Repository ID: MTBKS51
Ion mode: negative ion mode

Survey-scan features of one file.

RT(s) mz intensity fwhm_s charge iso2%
1021 667.510 2.8e1 5 - -
1021 846.601 2.3e1 3 - -
1021 993.704 2.2e1 6 - -
1021 777.562 1.7e1 5 - -
1022 1163.818 2.4e1 7 - -
1022 1087.781 1.9e1 4 - -
1022 1046.774 1.9e1 4 - -
1022 1119.828 5.5e1 21 - -
1022 1078.808 5.0e1 6 - -
1022 574.431 3.2e1 7 - -
1022 932.678 3.2e1 13 - -
1022 1051.781 2.7e1 7 - -
1022 1021.731 2.5e1 8 - -
1022 946.685 2.5e1 4 - -
1022 807.591 2.1e1 4 - -
1022 796.581 2.1e1 5 - -
1023 641.452 4.8e1 5 - -
1023 164.838 2.8e1 9 - -
1023 653.507 2.1e1 6 - -
1023 486.286 1.8e1 5 - -
1023 222.834 1.6e1 6 - -
1023 1078.787 5.0e1 9 - -
1023 885.675 3.8e1 4 - -
1023 909.702 3.1e1 5 - -
1023 1091.820 2.8e1 4 - -
1023 1118.812 2.7e1 6 - -
1023 695.522 2.6e1 5 - -
1023 643.436 2.4e1 3 - -
1023 1127.810 2.3e1 7 - -
1023 132.902 2.0e1 3 - -
1023 790.546 1.7e1 4 - -
1023 1025.739 1.6e1 3 - -
1023 153.868 1.4e1 12 - -
1024 888.673 5.3e1 12 1 38
1024 509.348 2.4e1 5 - -
1024 236.819 1.3e1 3 - -
1024 869.665 1.0e1 5 - -
1024 1050.791 5.6e1 9 1 -
1024 904.668 4.4e1 7 - -
1024 406.271 3.9e1 4 - -
1024 712.523 3.0e1 5 - -
1025 137.890 2.5e1 8 - -
1025 900.668 2.5e1 6 - -
1025 921.679 2.6e1 11 - -
1025 1122.844 2.5e1 8 - -
1025 1060.764 1.4e1 6 - -
1026 101.931 5.4e1 53 - -
1026 1137.821 4.0e1 9 - -
1026 1009.737 2.5e1 3 - -
1026 611.433 2.1e1 4 - -
1026 929.681 5.5e1 5 - -
1026 117.923 4.9e1 9 - -
1026 997.771 2.3e1 7 - -
1026 264.169 1.6e1 6 - -
1027 234.815 5.1e1 6 - -
1027 496.332 4.7e1 5 - -
1027 919.678 3.9e1 7 - -
1027 927.685 3.1e1 5 - -
1027 1440.017 3.1e1 6 1 -
1027 939.686 2.8e1 6 - -
1027 1066.771 2.5e1 5 - -
1027 733.606 3.3e1 3 - -
1028 923.656 3.8e1 3 - -
1028 132.869 3.8e1 13 - -
1028 687.499 3.4e1 4 - -
1028 678.430 2.9e1 6 - -
1028 649.240 3.3e1 4 - -
1028 947.676 2.4e1 5 - -
1028 941.691 2.2e1 5 - -
1028 1033.755 2.1e1 8 - -
1029 681.504 3.9e1 5 - -
1029 1093.802 2.2e1 7 - -
1029 798.579 2.2e1 5 - -
1029 1006.728 1.8e1 4 - -
1029 982.587 1.7e1 4 - -
1029 1120.805 4.1e1 5 - -
1029 789.538 3.8e1 4 - -
1029 406.268 3.6e1 17 - -
1029 1139.805 3.3e1 10 - -
1029 349.229 2.6e1 4 - -
1029 1019.776 1.9e1 6 - -
1030 480.328 5.4e1 4 - -
1030 199.802 5.1e1 14 - -
1030 1078.823 3.3e1 3 - -
1030 872.667 2.6e1 4 - -
1030 910.714 2.5e1 6 - -
1030 1163.852 2.2e1 6 - -
1030 914.706 2.1e1 4 - -
1030 817.599 1.9e1 5 - -
1030 832.583 4.2e1 3 - -
1030 918.682 3.8e1 5 - -
1030 773.586 3.0e1 6 - -
1030 201.864 2.5e1 6 - -
1030 795.593 2.3e1 4 - -
1030 198.861 1.8e1 3 - -
1030 823.607 1.4e1 4 - -
1031 900.667 3.4e1 4 - -
1031 846.610 3.1e1 5 - -
1031 942.706 2.3e1 4 - -
1031 1080.788 2.0e1 4 - -
1031 1085.770 1.8e1 6 - -
1031 885.657 3.4e1 3 - -
1031 218.829 2.7e1 6 - -
1031 712.494 2.5e1 4 - -
1031 1045.758 2.4e1 8 - -
1031 1169.807 1.5e1 7 - -
1032 873.667 3.7e1 5 - -
1032 848.614 3.9e1 7 - -
1032 913.693 3.2e1 6 - -
1032 937.668 2.9e1 5 - -
1032 992.733 2.4e1 4 - -
1032 979.705 2.4e1 4 - -
1032 895.682 2.3e1 5 - -
1032 1151.868 2.2e1 5 - -
1032 932.656 2.2e1 4 - -
1032 777.570 2.2e1 4 - -
1032 1254.870 1.5e1 5 - -
1033 184.860 2.0e1 4 - -
1033 178.844 1.8e1 4 - -
1033 713.487 5.6e1 4 - -
1033 1078.785 4.4e1 6 - -
1033 794.388 3.7e1 4 - -
1033 656.488 3.0e1 6 - -
1033 1061.732 2.3e1 4 - -
1033 102.929 1.5e1 7 - -
1034 144.924 5.6e1 9 - -
1034 725.537 5.2e1 7 - -
1034 711.497 4.1e1 7 - -
1034 132.900 3.1e1 12 - -
1034 798.594 2.3e1 7 - -
1034 421.308 2.4e1 3 - -
1034 1239.872 1.9e1 6 - -
1035 1179.826 4.5e1 8 1 -
1035 769.448 3.5e1 4 - -
1035 799.583 3.3e1 6 1 -
1035 1009.718 2.3e1 5 - -
1035 796.601 2.2e1 4 - -
1035 1131.831 1.9e1 5 - -
1035 236.816 1.6e1 3 - -
1036 925.699 2.8e1 6 - -
1036 585.381 2.6e1 4 - -
1036 1118.813 2.5e1 7 - -
1036 1071.749 1.8e1 7 - -
1036 872.652 3.0e1 5 - -
1036 1440.006 2.4e1 8 - -
1036 529.449 2.1e1 5 - -
1037 1049.792 5.3e1 4 - -
1037 1065.800 4.7e1 4 - -
1037 641.423 2.6e1 5 - -
1037 1020.763 1.9e1 9 - -
1037 998.755 1.9e1 5 - -
1037 218.822 2.6e1 13 - -
1037 483.328 2.3e1 4 - -
1037 947.634 1.6e1 4 - -
1037 907.713 1.6e1 4 - -
1038 859.628 5.4e1 4 - -
1038 118.901 4.7e1 7 - -
1038 705.467 3.5e1 6 1 -
1038 1162.855 2.1e1 5 - -
1038 687.475 1.5e1 7 - -
1038 899.651 5.6e1 10 - -
1038 889.662 5.3e1 9 - -
1038 627.444 4.6e1 5 - -
1038 795.582 4.1e1 5 - -
1038 613.403 2.8e1 4 - -
1038 911.683 2.8e1 10 - -
1038 1181.850 1.9e1 8 - -
1038 1253.873 1.8e1 8 - -
1038 763.591 1.6e1 6 - -
1038 222.838 1.2e1 4 - -
1039 201.853 3.7e1 9 - -
1039 615.433 2.6e1 6 - -
1039 1109.811 2.2e1 8 - -
1039 682.541 2.2e1 5 - -
1039 963.691 1.9e1 4 - -
1039 1127.787 1.9e1 5 - -
1039 873.654 4.4e1 3 - -
1039 909.715 3.7e1 7 - -
1039 1157.792 1.8e1 7 - -
1039 1052.781 1.6e1 4 - -
1040 1121.838 4.2e1 3 - -
1040 848.629 3.5e1 5 - -
1040 714.505 3.0e1 6 - -
1040 1093.763 1.7e1 3 - -
1040 1169.835 1.5e1 4 - -
1040 800.621 1.5e1 3 - -
1040 787.585 3.4e1 6 - -
1040 735.555 2.6e1 4 - -
1040 672.514 2.3e1 5 - -
1040 804.564 1.8e1 5 - -
1040 1153.849 1.7e1 5 - -
1041 900.652 5.5e1 7 - -
1041 1180.867 2.3e1 5 - -
1041 927.690 2.3e1 5 - -
1041 293.171 2.0e1 10 - -
1041 713.156 1.9e1 6 - -
1041 1240.884 1.7e1 2 - -
1041 1035.746 3.8e1 3 - -
1041 935.695 1.8e1 3 - -
1042 164.837 2.9e1 12 - -
